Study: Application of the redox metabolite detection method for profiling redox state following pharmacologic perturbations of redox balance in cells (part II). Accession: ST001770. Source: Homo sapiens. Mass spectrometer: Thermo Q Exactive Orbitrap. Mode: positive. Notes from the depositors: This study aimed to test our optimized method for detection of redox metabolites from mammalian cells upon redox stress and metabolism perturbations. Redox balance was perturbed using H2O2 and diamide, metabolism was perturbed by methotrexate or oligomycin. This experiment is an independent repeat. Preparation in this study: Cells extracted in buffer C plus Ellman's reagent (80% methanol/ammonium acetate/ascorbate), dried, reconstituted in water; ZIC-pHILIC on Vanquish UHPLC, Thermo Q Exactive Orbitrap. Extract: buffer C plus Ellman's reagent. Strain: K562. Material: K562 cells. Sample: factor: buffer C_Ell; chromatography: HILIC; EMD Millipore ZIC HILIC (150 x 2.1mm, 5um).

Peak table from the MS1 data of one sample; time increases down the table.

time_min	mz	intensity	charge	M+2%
4.84	182.048	2.7e5	-	-
4.84	744.588	2.0e5	-	-
4.84	125.071	1.9e5	-	-
4.84	172.097	1.8e5	-	-
4.84	170.081	1.8e5	-	-
4.84	140.079	1.5e5	-	-
4.84	308.117	1.5e5	-	-
4.84	143.081	1.5e5	-	-
4.84	746.567	1.2e5	-	-
4.84	444.331	9.9e4	-	-
4.84	814.685	8.6e4	-	-
4.87	86.060	7.6e5	-	-
4.87	138.102	2.7e5	-	-
4.87	491.982	2.7e5	-	-
4.87	132.065	2.0e5	-	-
4.87	128.070	1.9e5	-	-
4.87	440.267	1.9e5	-	-
4.87	189.123	1.7e5	-	-
4.87	512.140	1.5e5	-	-
4.87	446.980	1.3e5	-	-
4.87	166.144	1.2e5	-	-
4.87	459.974	1.2e5	-	-
4.87	830.903	1.2e5	-	-
4.87	158.081	1.1e5	-	-
4.91	200.091	3.4e5	-	-
4.91	789.617	3.3e5	-	-
4.91	126.022	3.0e5	-	-
4.91	346.160	2.7e5	-	-
4.91	168.032	2.0e5	-	-
4.91	735.571	1.8e5	-	-
4.91	255.097	1.7e5	-	-
4.91	418.931	1.7e5	-	-
4.91	475.952	1.3e5	-	-
4.91	126.066	8.9e4	-	-
4.91	815.632	8.8e4	-	-
4.91	607.968	7.9e4	-	-
4.95	156.065	6.4e5	-	-
4.95	276.143	6.2e5	-	-
4.95	395.126	2.9e5	-	-
4.95	174.076	2.9e5	-	-
4.95	345.086	2.9e5	-	-
4.95	90.548	2.3e5	-	-
4.95	351.010	1.7e5	-	-
4.95	161.038	1.7e5	-	-
4.95	391.283	1.6e5	-	-
4.95	381.110	1.6e5	-	-
4.95	201.123	1.4e5	-	-
4.95	119.085	1.1e5	-	-
4.95	328.150	8.5e4	-	-
4.95	874.898	8.2e4	-	-
4.95	144.138	7.4e4	-	-
4.95	241.107	6.8e4	-	-
4.98	144.065	5.5e5	-	-
4.98	139.098	3.0e5	-	-
4.98	302.123	1.6e5	-	-
4.98	367.005	1.6e5	-	-
4.98	704.576	1.6e5	-	-
4.98	218.102	1.6e5	-	-
4.98	444.032	1.2e5	-	-
4.98	219.134	1.1e5	-	-
4.98	379.971	1.0e5	-	-
5.02	200.176	2.5e5	-	-
5.02	440.184	2.2e5	-	-
5.02	90.546	1.9e5	-	-
5.02	114.055	1.7e5	-	-
5.02	272.160	1.2e5	-	-
5.02	418.937	1.2e5	-	-
5.02	214.126	9.3e4	-	-
5.02	557.009	8.5e4	-	-
5.02	242.157	5.5e4	-	-
5.05	201.087	3.5e5	-	-
5.05	813.682	1.5e5	-	-
5.05	450.932	1.4e5	-	-
5.05	263.160	9.6e4	-	-
5.05	436.341	9.3e4	-	-
5.05	290.134	8.6e4	-	-
5.05	312.227	8.4e4	-	-
5.05	383.217	8.1e4	-	-
5.05	333.334	6.2e4	-	-
5.05	193.002	5.3e4	-	-
5.05	369.212	5.3e4	-	-
5.09	436.931	3.5e5	1	-
5.09	382.033	1.6e5	-	-
5.09	188.091	1.3e5	-	-
5.09	496.938	1.2e5	-	-
5.09	194.067	1.1e5	-	-
5.09	426.169	8.9e4	-	-
5.09	183.068	8.0e4	-	-
5.09	474.009	7.5e4	-	-
5.12	148.060	2.2e5	-	-
5.12	210.196	2.0e5	-	-
5.12	464.373	1.2e5	-	-
5.12	418.990	1.2e5	-	-
5.12	203.183	9.6e4	-	-
5.12	251.185	7.9e4	-	-
5.12	125.036	6.4e4	-	-
5.16	301.048	5.4e5	1	-
5.16	178.086	4.6e5	-	-
5.16	228.097	4.6e5	-	-
5.16	448.362	1.7e5	-	-
5.16	250.128	1.1e5	-	-
5.16	127.123	9.1e4	-	-
5.16	217.154	9.0e4	-	-
5.16	350.326	6.4e4	-	-
5.16	100.076	5.6e4	-	-
5.19	427.073	3.4e5	1	-
5.19	313.175	1.6e5	-	-
5.19	240.142	1.6e5	-	-
5.19	208.064	1.2e5	-	-
5.19	460.269	7.3e4	-	-
5.19	141.138	5.1e4	-	-
5.19	365.206	4.9e4	-	-
5.23	172.116	4.6e5	-	-
5.23	148.097	3.8e5	-	-
5.23	330.059	2.0e5	-	-
5.23	83.060	1.9e5	-	-
5.23	89.071	9.8e4	-	-
5.23	560.469	9.6e4	-	-
5.23	330.008	8.7e4	-	-
5.23	316.149	7.6e4	-	-
5.23	137.046	7.2e4	-	-
5.23	357.282	6.0e4	-	-
5.23	372.065	5.2e4	-	-
5.23	368.424	4.9e4	-	-
5.27	262.164	6.6e5	-	-
5.27	271.038	4.7e5	1	-
5.27	132.095	4.2e5	-	-
5.27	228.195	2.7e5	-	-
5.27	852.887	2.3e5	-	-
5.27	720.588	1.6e5	-	-
5.27	120.065	1.3e5	-	-
5.27	123.091	1.3e5	-	-
5.27	164.044	7.7e4	-	-
5.27	169.133	6.8e4	-	-
5.27	219.195	6.4e4	-	-
5.30	746.604	5.3e5	1	-
5.30	136.076	4.0e5	-	-
5.30	782.960	3.9e5	1	17
5.30	138.102	3.5e5	-	-
5.30	126.066	3.4e5	-	-
5.30	86.100	2.3e5	-	-
5.30	146.060	2.2e5	-	-
5.30	244.190	1.9e5	-	-
5.30	298.114	1.5e5	-	-
5.30	118.065	1.3e5	-	-
5.30	183.113	1.3e5	-	-
5.30	231.074	1.2e5	-	-
5.30	120.044	1.1e5	-	-
5.30	438.378	1.1e5	-	-
5.30	790.620	1.1e5	-	-
5.30	808.582	9.9e4	-	-
5.30	358.197	9.5e4	-	-
5.30	159.149	9.5e4	-	-
5.30	532.438	9.2e4	-	-
5.30	482.404	9.1e4	-	-
5.30	567.084	8.8e4	-	-
5.30	172.169	8.6e4	-	-
5.30	174.112	8.6e4	-	-
5.30	526.221	8.3e4	-	-
5.30	323.030	8.1e4	-	-
5.30	195.101	7.9e4	-	-
5.30	236.149	7.3e4	-	-
5.30	526.431	7.0e4	-	-
5.30	261.242	5.7e4	-	-
5.30	362.085	5.6e4	-	-
5.30	92.989	4.9e4	-	-
5.30	102.055	4.9e4	-	-
5.34	630.048	9.2e5	1	15
5.34	788.614	7.5e5	-	-
5.34	202.180	7.3e5	-	-
5.34	92.110	7.2e5	-	-
5.34	133.099	5.3e5	-	-
5.34	187.107	4.2e5	-	-
5.34	245.149	4.2e5	-	-
5.34	258.108	3.9e5	-	-
5.34	734.567	3.4e5	-	-
5.34	86.099	3.2e5	-	-
5.34	132.142	3.1e5	-	-
5.34	134.108	3.0e5	-	-
5.34	158.154	2.7e5	-	-
5.34	217.097	2.4e5	-	-
5.34	386.988	2.2e5	-	-
5.34	243.170	2.2e5	-	-
5.34	313.143	2.0e5	-	-
5.34	237.196	2.0e5	-	-
5.34	132.084	2.0e5	-	-
5.34	132.118	1.8e5	-	-
5.34	122.096	1.7e5	-	-
5.34	469.436	1.7e5	-	-
5.34	554.335	1.5e5	-	-
5.34	242.113	1.3e5	-	-
5.34	782.565	1.3e5	-	-
5.34	512.206	1.3e5	-	-
5.34	853.888	1.3e5	-	-
5.34	517.421	1.1e5	-	-
5.34	163.086	1.1e5	-	-
5.34	429.197	1.0e5	-	-
5.34	444.270	9.9e4	-	-
5.34	514.312	9.8e4	-	-
5.34	138.122	9.5e4	-	-
5.34	206.066	9.4e4	-	-
5.34	815.634	9.3e4	-	-
5.34	300.201	9.0e4	-	-
5.34	342.169	8.4e4	-	-
5.34	174.055	7.7e4	-	-
5.34	140.070	7.2e4	-	-
5.34	198.112	6.5e4	-	-
5.37	132.096	9.3e5	-	-
5.37	370.233	8.2e5	1	-
5.37	203.102	7.4e5	-	-
5.37	111.055	5.1e5	-	-
5.37	129.066	3.7e5	-	-
5.37	226.180	2.9e5	-	-
5.37	125.090	2.8e5	-	-
5.37	186.076	2.7e5	-	-
5.37	113.107	1.8e5	-	-
5.37	805.945	1.5e5	1	-
5.37	138.116	1.5e5	-	-
5.37	320.133	1.3e5	-	-
5.37	132.088	1.2e5	-	-
5.37	87.093	1.1e5	-	-
5.37	260.123	1.0e5	-	-
5.37	252.101	1.0e5	-	-
5.37	772.969	9.2e4	-	-
5.37	144.081	9.2e4	-	-
5.37	184.073	8.8e4	-	-
5.37	369.212	8.8e4	-	-
5.37	344.227	8.6e4	-	-
5.37	228.123	8.4e4	-	-
5.37	444.331	8.2e4	-	-
5.37	774.598	7.5e4	-	-
5.41	132.107	7.9e5	-	-
5.41	221.092	5.6e5	-	-
5.41	132.061	3.0e5	-	-
5.41	86.099	2.8e5	-	-
5.41	356.279	2.6e5	-	-
5.41	239.148	2.3e5	-	-
5.41	187.126	2.2e5	-	-
5.41	560.045	1.8e5	-	-
5.41	171.138	1.7e5	-	-
5.41	166.053	1.7e5	-	-
5.41	191.164	1.6e5	-	-
5.41	332.145	1.4e5	-	-
5.41	227.175	1.3e5	-	-
5.41	236.124	1.3e5	-	-
5.41	235.169	1.1e5	-	-
5.41	235.080	1.1e5	-	-
5.41	205.086	9.9e4	-	-
5.41	86.075	9.4e4	-	-
5.41	145.170	9.4e4	-	-
5.41	509.217	8.4e4	-	-
5.41	383.217	8.1e4	-	-
5.41	126.091	7.2e4	-	-
5.44	804.942	4.5e5	-	-
5.44	360.362	1.4e5	-	-
5.48	75.100	3.9e5	-	-
5.48	121.072	2.5e5	-	-
5.48	110.035	1.5e5	-	-
5.48	242.077	1.5e5	-	-
5.48	721.591	6.9e4	-	-
5.48	282.221	6.8e4	-	-
5.48	260.100	6.0e4	-	-
5.48	350.326	4.8e4	-	-
5.51	204.111	7.1e5	-	-
5.51	85.028	2.9e5	-	-
5.51	205.119	2.8e5	-	-
5.51	332.330	2.5e5	-	-
5.51	204.105	2.2e5	-	-
5.51	151.096	1.6e5	-	-
5.51	339.344	1.6e5	-	-
5.51	281.085	1.3e5	-	-
5.51	560.470	1.1e5	-	-
5.51	859.898	7.8e4	-	-
5.51	477.151	7.5e4	-	-
5.51	164.070	7.5e4	-	-
5.51	308.069	4.7e4	-	-
5.55	284.196	8.2e5	-	-
5.55	173.092	8.0e5	-	-
5.55	155.081	4.6e5	-	-
5.55	76.076	2.6e5	-	-
5.55	204.108	2.1e5	-	-
5.55	532.384	1.3e5	-	-
5.55	532.439	7.5e4	-	-
5.55	820.915	6.9e4	-	-
5.55	358.295	6.7e4	-	-
5.55	304.247	6.5e4	-	-
5.59	339.263	7.6e5	1	-
5.59	266.088	5.8e5	-	-
5.59	202.119	3.7e5	-	-
5.59	205.120	3.6e5	-	-
5.59	428.275	2.2e5	-	-
5.59	431.383	2.1e5	-	-
5.59	216.098	1.7e5	-	-
5.59	189.087	1.2e5	-	-
5.59	227.086	1.0e5	-	-
5.59	374.062	9.4e4	-	-
5.59	102.091	9.2e4	-	-
5.59	436.341	9.0e4	-	-
5.59	367.004	6.8e4	-	-
5.59	168.011	6.7e4	-	-
5.59	202.108	5.9e4	-	-
5.59	143.154	5.7e4	-	-
5.59	430.952	5.6e4	-	-
5.62	204.133	5.9e5	-	-
5.62	145.049	4.6e5	-	-
5.62	85.028	4.0e5	-	-
5.62	408.970	2.8e5	-	-
5.62	204.136	2.7e5	-	-
5.62	84.044	1.7e5	-	-
5.62	285.199	1.4e5	-	-
5.62	184.181	1.3e5	-	-
5.62	358.233	1.3e5	-	-
5.62	139.050	1.2e5	-	-
5.62	462.146	1.2e5	-	-
5.62	383.399	1.2e5	-	-
5.62	372.065	1.0e5	-	-
5.62	185.164	9.5e4	-	-
5.62	464.373	9.2e4	-	-
5.62	460.269	9.1e4	-	-
5.62	325.143	9.1e4	-	-
5.62	438.378	8.1e4	-	-
5.62	155.107	7.1e4	-	-
5.62	214.126	6.4e4	-	-
5.62	212.164	6.3e4	-	-
5.62	763.595	5.8e4	-	-
5.62	290.268	5.7e4	-	-
5.62	602.336	5.5e4	-	-
5.62	156.065	5.2e4	-	-
5.62	344.227	5.1e4	-	-
5.66	284.098	5.6e5	-	-
5.66	300.120	3.2e5	-	-
5.66	177.058	1.6e5	-	-
5.66	100.112	1.2e5	-	-
5.66	219.195	6.7e4	-	-
5.66	226.159	6.2e4	-	-
5.69	163.079	4.0e5	-	-
5.69	710.199	1.1e5	-	-
5.69	168.090	9.5e4	-	-
5.69	214.099	7.5e4	-	-
5.69	447.346	5.9e4	-	-
5.73	134.106	4.4e5	-	-
5.73	116.070	3.8e5	-	-
5.73	86.093	3.1e5	-	-
5.73	160.097	3.0e5	-	-
5.73	163.133	1.9e5	-	-
5.73	212.091	1.5e5	-	-
5.73	119.085	1.3e5	-	-
5.73	328.011	1.2e5	-	-
5.73	610.183	1.0e5	-	-
5.73	193.133	9.6e4	-	-
5.73	142.086	8.6e4	-	-
5.73	400.243	7.7e4	-	-
5.73	748.612	6.0e4	-	-
5.77	370.233	8.6e5	1	-
5.77	425.300	3.1e5	-	-
5.77	86.098	2.7e5	-	-
5.77	132.142	2.6e5	-	-
5.77	146.980	2.1e5	-	-
5.77	576.409	1.4e5	-	-
5.77	144.023	1.4e5	-	-
5.77	183.078	1.4e5	-	-
5.77	198.128	1.4e5	-	-
5.77	236.124	1.3e5	-	-
5.77	707.540	1.2e5	-	-
5.77	298.096	1.2e5	-	-
5.77	159.117	1.1e5	-	-
5.77	123.040	1.1e5	-	-
5.77	138.116	1.1e5	-	-
5.77	444.270	1.1e5	-	-
5.77	399.250	1.0e5	-	-
5.77	193.154	9.8e4	-	-
5.77	784.582	9.4e4	-	-
5.77	231.097	9.3e4	-	-
5.77	330.008	9.2e4	-	-
5.77	810.595	8.5e4	-	-
5.77	106.086	8.4e4	-	-
5.77	826.923	8.0e4	-	-
5.77	333.334	7.5e4	-	-
5.77	80.049	7.2e4	-	-
5.80	92.110	7.2e5	-	-
5.80	194.084	5.8e5	-	-
5.80	133.099	4.2e5	-	-
5.80	194.102	2.3e5	-	-
5.80	321.201	2.2e5	-	-
5.80	228.232	2.2e5	-	-
5.80	858.894	1.9e5	-	-
5.80	161.096	1.7e5	-	-
5.80	252.101	1.7e5	-	-
5.80	342.169	1.4e5	-	-
5.80	115.075	1.4e5	-	-
5.80	87.093	1.2e5	-	-
5.80	329.142	1.2e5	-	-
5.80	620.435	1.2e5	-	-
5.80	554.334	1.0e5	-	-
5.80	514.312	9.8e4	-	-
5.80	746.568	9.0e4	-	-
5.80	358.197	8.4e4	-	-
5.80	358.294	6.0e4	-	-
5.84	440.942	9.2e5	1	15
5.84	132.107	7.6e5	-	-
